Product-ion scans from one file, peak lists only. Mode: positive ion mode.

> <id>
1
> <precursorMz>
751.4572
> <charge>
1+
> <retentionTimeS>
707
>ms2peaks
(112.047 8) (749.439 30) (749.444 64) (749.448 100) (749.452 32) (749.457 14) (749.474 8) (751.457 58)
(751.461 95) (751.465 67)
//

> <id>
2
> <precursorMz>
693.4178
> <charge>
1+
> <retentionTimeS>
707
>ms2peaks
(123.046 21) (152.084 20) (280.158 22) (280.169 21) (518.311 22) (590.328 32) (693.414 49) (693.418 53)
(693.423 28) (693.427 100)
//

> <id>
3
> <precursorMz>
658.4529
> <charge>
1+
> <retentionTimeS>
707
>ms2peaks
(433.267 7) (465.283 17) (507.335 6) (539.361 20) (540.364 9) (567.354 100) (568.360 31) (609.397 8)
(609.405 17) (641.429 7)
//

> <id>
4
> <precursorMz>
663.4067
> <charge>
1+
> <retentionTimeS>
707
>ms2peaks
(166.095 1) (241.121 1) (253.124 1) (307.188 1) (541.356 1) (571.378 1) (661.381 1) (663.406 22)
(663.410 100) (663.415 58)
//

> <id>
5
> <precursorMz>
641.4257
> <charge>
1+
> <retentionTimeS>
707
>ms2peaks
(161.062 26) (391.211 32) (433.260 49) (434.264 26) (465.290 77) (479.267 28) (507.339 51) (539.361 100)
(540.364 27) (567.354 77)
//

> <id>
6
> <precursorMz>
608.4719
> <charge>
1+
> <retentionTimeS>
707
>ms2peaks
(137.061 13) (137.063 10) (165.058 12) (171.141 100) (171.143 49) (172.145 8) (227.201 18) (227.204 26)
(608.477 96) (608.481 80)
//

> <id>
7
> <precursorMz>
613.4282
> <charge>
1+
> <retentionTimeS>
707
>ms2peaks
(107.028 1) (280.169 1) (409.226 1) (410.227 1) (437.253 3) (438.254 1) (613.430 100)
//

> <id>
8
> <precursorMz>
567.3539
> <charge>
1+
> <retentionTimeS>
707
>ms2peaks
(143.089 40) (229.123 43) (317.139 52) (331.193 48) (359.185 63) (359.188 45) (391.214 76) (391.217 100)
(433.260 87) (465.290 52)
//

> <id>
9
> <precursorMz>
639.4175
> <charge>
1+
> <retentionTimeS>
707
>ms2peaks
(113.060 42) (113.062 15) (133.087 39) (324.222 17) (389.777 14) (627.985 19) (631.935 24) (637.449 19)
(639.418 25) (639.422 100)
//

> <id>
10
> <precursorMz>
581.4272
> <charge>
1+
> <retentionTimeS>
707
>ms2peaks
(99.082 42) (99.084 36) (101.096 25) (117.089 27) (117.091 52) (117.093 33) (157.126 46) (175.135 100)
(175.137 29) (233.176 25)
//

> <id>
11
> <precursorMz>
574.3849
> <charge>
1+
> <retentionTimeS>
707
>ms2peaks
(214.155 22) (257.254 30) (329.232 21) (335.886 27) (359.266 23) (564.914 22) (572.421 26) (574.385 59)
(574.388 100) (574.392 95)
//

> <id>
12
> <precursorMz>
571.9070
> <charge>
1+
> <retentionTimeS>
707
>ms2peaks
(101.098 100) (206.145 47) (235.154 47) (273.830 50) (351.209 53) (385.803 51) (560.917 50) (561.928 69)
(563.398 84) (571.914 79)
//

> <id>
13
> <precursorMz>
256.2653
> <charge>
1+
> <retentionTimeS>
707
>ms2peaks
(102.092 20) (256.264 18) (256.266 68) (256.269 100)
//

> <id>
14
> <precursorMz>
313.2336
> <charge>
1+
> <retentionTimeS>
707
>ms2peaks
(99.046 29) (119.085 32) (171.118 10) (294.206 23) (294.246 19) (313.233 56) (313.236 100)
//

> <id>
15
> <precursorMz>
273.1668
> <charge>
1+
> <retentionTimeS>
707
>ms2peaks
(96.922 10) (126.970 9) (211.003 5) (273.164 16) (273.166 27) (273.169 100)
//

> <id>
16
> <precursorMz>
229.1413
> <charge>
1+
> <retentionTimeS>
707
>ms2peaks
(229.135 42) (229.144 100) (229.149 84)
//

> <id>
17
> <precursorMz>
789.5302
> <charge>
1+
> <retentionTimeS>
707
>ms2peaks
(115.111 37) (117.091 43) (117.093 100) (129.089 51) (133.083 45) (133.089 70) (367.259 43) (423.273 59)
(617.413 44) (789.524 40)
//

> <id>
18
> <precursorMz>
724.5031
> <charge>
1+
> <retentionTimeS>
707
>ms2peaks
(101.063 43) (103.078 100) (117.089 54) (117.093 45) (145.124 63) (453.335 48) (722.526 62) (722.862 58)
(724.507 67) (724.511 57)
//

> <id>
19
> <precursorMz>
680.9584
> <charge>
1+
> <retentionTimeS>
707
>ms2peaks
(103.076 48) (133.087 56) (133.089 57) (145.126 45) (191.129 50) (317.215 40) (320.757 48) (322.247 45)
(359.904 55) (680.962 100)
//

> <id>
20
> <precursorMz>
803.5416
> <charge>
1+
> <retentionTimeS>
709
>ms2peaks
(413.270 100) (414.273 19)
//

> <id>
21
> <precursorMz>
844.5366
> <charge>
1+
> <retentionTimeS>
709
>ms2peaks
(316.236 41) (553.260 54) (572.704 68) (602.341 34) (680.356 40) (707.467 35) (711.423 45) (725.447 57)
(753.442 38) (844.547 100)
//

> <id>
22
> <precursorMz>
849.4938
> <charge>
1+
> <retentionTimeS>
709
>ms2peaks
(137.135 8) (138.047 6) (196.139 10) (199.144 6) (416.289 9) (429.197 8) (679.383 6) (700.406 8)
(847.580 7) (849.495 100)
//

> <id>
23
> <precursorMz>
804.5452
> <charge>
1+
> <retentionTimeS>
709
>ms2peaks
(413.264 39) (413.267 31) (413.270 100) (413.273 59) (414.267 10) (414.270 69) (414.273 19) (414.280 11)
(707.458 7) (804.545 10)
//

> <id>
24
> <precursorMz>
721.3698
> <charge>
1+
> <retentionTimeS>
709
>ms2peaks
(97.102 26) (227.199 23) (331.205 20) (663.406 44) (663.415 100) (664.412 36) (665.410 18) (687.410 21)
(719.479 18) (721.371 51)
//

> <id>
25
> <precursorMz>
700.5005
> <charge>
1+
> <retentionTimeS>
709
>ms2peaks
(125.098 22) (131.089 18) (437.219 17) (511.297 20) (567.351 100) (567.354 65) (567.358 21) (568.356 25)
(685.468 22) (698.538 18)
//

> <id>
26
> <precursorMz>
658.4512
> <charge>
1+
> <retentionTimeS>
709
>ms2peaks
(187.079 5) (381.158 4) (437.219 15) (511.294 8) (567.354 100) (568.360 46) (569.359 4) (641.429 8)
//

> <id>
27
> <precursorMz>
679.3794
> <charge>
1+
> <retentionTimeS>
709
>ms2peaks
(99.118 4) (110.066 2) (130.053 4) (339.291 2) (646.538 3) (677.424 2) (677.428 3) (679.379 44)
(679.383 100) (679.388 28)
//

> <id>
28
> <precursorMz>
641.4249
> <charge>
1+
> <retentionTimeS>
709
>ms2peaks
(187.079 8) (219.067 7) (233.084 9) (307.083 9) (381.155 23) (437.219 59) (438.221 11) (511.294 10)
(567.354 100) (568.360 29)
//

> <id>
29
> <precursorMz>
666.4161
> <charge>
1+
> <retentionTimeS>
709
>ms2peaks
(664.412 100) (666.418 8)
//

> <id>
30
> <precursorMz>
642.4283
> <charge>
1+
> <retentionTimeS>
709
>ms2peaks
(381.158 14) (437.216 15) (437.219 34) (437.223 18) (465.283 12) (567.351 24) (567.354 100) (567.358 37)
(567.362 13) (568.360 31)
//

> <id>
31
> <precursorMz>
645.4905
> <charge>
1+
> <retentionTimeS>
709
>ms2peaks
(105.067 6) (111.046 6) (139.076 7) (159.083 7) (233.084 6) (261.075 6) (413.270 6) (542.368 7)
(645.494 100) (645.498 14)
//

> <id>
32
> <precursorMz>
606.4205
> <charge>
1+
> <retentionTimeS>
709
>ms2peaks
(137.061 100) (138.066 30) (165.056 93) (171.139 40) (193.052 44) (263.093 32) (267.125 62) (343.206 36)
(459.262 32) (533.330 54)
//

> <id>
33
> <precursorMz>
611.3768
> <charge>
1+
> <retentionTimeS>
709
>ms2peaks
(280.163 23) (409.223 52) (410.227 27) (437.249 77) (437.253 100) (437.256 59) (437.259 28) (438.258 62)
(438.264 23) (611.373 26)
//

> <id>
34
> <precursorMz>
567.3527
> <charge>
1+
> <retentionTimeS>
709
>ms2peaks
(307.086 79) (325.093 100) (335.153 71) (381.152 69) (381.155 89) (391.217 65) (437.213 65) (437.219 68)
(438.221 66) (565.372 74)
//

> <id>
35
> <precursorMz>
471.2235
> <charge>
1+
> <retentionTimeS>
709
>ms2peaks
(163.147 24) (268.159 32) (395.281 26) (413.264 29) (413.267 100) (413.270 98) (413.273 25) (413.277 29)
(414.267 34) (414.273 36)
//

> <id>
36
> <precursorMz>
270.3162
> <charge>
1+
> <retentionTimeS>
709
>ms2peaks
(114.130 1) (186.222 1) (186.224 1) (186.226 1) (270.317 17) (270.319 100)
//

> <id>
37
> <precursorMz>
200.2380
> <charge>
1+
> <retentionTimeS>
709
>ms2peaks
(114.128 1) (116.146 7) (117.149 2) (200.241 100)
//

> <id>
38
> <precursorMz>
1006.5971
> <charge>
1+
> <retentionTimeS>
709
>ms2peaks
(99.081 40) (99.082 71) (99.085 35) (101.098 34) (115.114 100) (116.118 40) (117.093 48) (303.130 39)
(981.694 31) (1004.592 44)
//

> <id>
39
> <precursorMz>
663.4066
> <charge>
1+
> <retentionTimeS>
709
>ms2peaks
(663.382 1) (663.406 44) (663.410 100) (663.415 23) (663.439 1) (663.443 3)
//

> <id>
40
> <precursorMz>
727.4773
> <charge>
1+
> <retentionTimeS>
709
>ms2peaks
(101.060 92) (101.098 77) (115.116 86) (117.093 77) (133.087 74) (133.089 100) (145.123 82) (233.176 69)
(493.296 78) (584.736 69)
//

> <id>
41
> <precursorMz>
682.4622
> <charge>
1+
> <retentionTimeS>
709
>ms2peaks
(101.095 57) (103.076 100) (115.114 81) (121.104 55) (177.115 53) (203.167 87) (301.221 57) (370.443 49)
(381.745 49) (680.805 63)
//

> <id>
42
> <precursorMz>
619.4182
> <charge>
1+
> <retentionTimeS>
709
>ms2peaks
(113.062 37) (272.704 33) (289.688 38) (312.761 38) (337.748 46) (501.823 43) (617.452 70) (619.413 37)
(619.421 77) (619.425 100)
//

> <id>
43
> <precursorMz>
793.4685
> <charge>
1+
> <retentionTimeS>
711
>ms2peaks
(121.104 29) (313.163 26) (680.393 26) (791.585 100) (791.590 45) (791.594 28) (791.599 41) (793.467 79)
(793.472 54) (793.476 59)
//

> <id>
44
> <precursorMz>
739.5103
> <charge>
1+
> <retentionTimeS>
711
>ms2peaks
(100.112 51) (100.114 29) (100.115 29) (102.130 64) (102.132 42) (648.408 100) (648.420 84) (649.414 32)
(650.421 32) (739.509 28)
//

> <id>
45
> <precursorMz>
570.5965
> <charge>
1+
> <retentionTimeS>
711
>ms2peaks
(268.299 18) (570.592 25) (570.596 50) (570.600 49) (570.604 100)
//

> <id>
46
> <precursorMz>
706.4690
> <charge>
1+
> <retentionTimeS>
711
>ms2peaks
(127.041 100) (135.082 43) (321.133 45) (339.187 53) (367.180 77) (381.232 67) (382.233 41) (409.216 67)
(441.257 40) (469.242 40)
//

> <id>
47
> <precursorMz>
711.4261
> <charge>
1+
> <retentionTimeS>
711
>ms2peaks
(137.061 42) (152.082 39) (381.189 58) (409.226 100) (410.234 56) (423.237 47) (537.308 46) (537.315 46)
(711.419 49) (711.427 47)
//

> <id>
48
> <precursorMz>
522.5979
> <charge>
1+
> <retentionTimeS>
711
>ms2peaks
(522.258 2) (522.478 2) (522.593 21) (522.597 49) (522.601 100) (522.604 53)
//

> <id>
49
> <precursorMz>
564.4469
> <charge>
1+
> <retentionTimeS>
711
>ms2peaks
(129.072 38) (134.090 24) (171.122 19) (171.134 42) (171.141 96) (172.147 23) (199.169 22) (437.229 20)
(564.448 100) (564.452 93)
//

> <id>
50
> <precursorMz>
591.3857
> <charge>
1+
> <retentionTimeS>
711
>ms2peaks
(95.084 11) (157.122 14) (181.023 2) (204.139 10) (591.381 29) (591.385 22) (591.389 74) (591.393 100)
//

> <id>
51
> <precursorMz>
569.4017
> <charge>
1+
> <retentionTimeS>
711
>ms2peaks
(107.089 2) (125.100 2) (289.070 2) (365.197 2) (365.203 2) (481.317 4) (482.389 2) (495.337 3)
(569.404 37) (569.408 100)
//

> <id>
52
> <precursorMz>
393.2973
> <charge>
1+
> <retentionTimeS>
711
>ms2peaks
(95.045 7) (125.133 4) (149.026 26) (150.029 25) (166.089 4) (376.321 5) (393.292 13) (393.295 40)
(393.298 38) (393.301 100)
//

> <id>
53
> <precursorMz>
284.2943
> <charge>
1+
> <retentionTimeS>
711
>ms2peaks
(187.224 44) (284.291 83) (284.297 100)
//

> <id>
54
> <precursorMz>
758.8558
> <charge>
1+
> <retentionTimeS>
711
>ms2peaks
(99.084 57) (103.076 77) (103.078 75) (115.114 66) (133.089 100) (287.849 40) (314.883 40) (750.504 43)
(753.733 36) (754.744 38)
//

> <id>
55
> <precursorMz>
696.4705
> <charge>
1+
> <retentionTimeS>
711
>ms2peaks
(99.088 78) (101.098 82) (103.076 100) (133.089 88) (145.124 74) (326.216 86) (362.920 76) (368.265 84)
(432.257 76) (453.335 73)
//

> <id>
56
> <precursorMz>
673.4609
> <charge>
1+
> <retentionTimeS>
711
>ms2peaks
(99.081 100) (115.114 79) (133.092 52) (203.134 82) (258.167 52) (265.171 55) (301.720 54) (510.008 60)
(671.469 51) (671.940 51)
//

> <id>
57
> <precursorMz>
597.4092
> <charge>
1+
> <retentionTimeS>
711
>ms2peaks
(99.082 93) (99.084 26) (117.095 34) (157.124 31) (157.126 100) (215.165 44) (261.708 45) (290.728 31)
(589.941 32) (589.945 32)
//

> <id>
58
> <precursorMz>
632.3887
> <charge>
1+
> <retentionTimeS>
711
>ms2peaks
(600.930 27) (600.934 28) (601.442 35) (603.408 60) (603.412 100) (603.416 29) (603.909 51) (603.917 36)
(604.418 36) (604.422 29)
//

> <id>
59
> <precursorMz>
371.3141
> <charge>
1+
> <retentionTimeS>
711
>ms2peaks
(100.076 11) (101.060 18) (101.061 42) (101.063 43) (111.044 65) (111.046 45) (129.054 21) (129.056 100)
(129.058 28) (353.348 12)
//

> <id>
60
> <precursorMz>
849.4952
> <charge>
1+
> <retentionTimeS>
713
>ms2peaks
(489.715 45) (700.406 31) (755.473 10) (756.468 11) (847.543 25) (847.608 5) (849.486 39) (849.495 76)
(849.500 83) (849.504 100)
//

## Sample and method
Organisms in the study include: Penicillium atramentosum, Vibrio cholerae O1 biovar El Tor
MS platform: timsTOF fleX
Preparation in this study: LC-TIMS-MS/MS and MALDI-TIMS-qTOF imaging on a timsTOF fleX; samples at 1 mg/mL in methanol.
Sample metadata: method: timsTOF fleX
Dataset: TIMSCONVERT Raw Data LC-TIMS-MS/MS MALDI-TIMS-qTOF-DD MAALDI-TIMS-qTOF-IMS
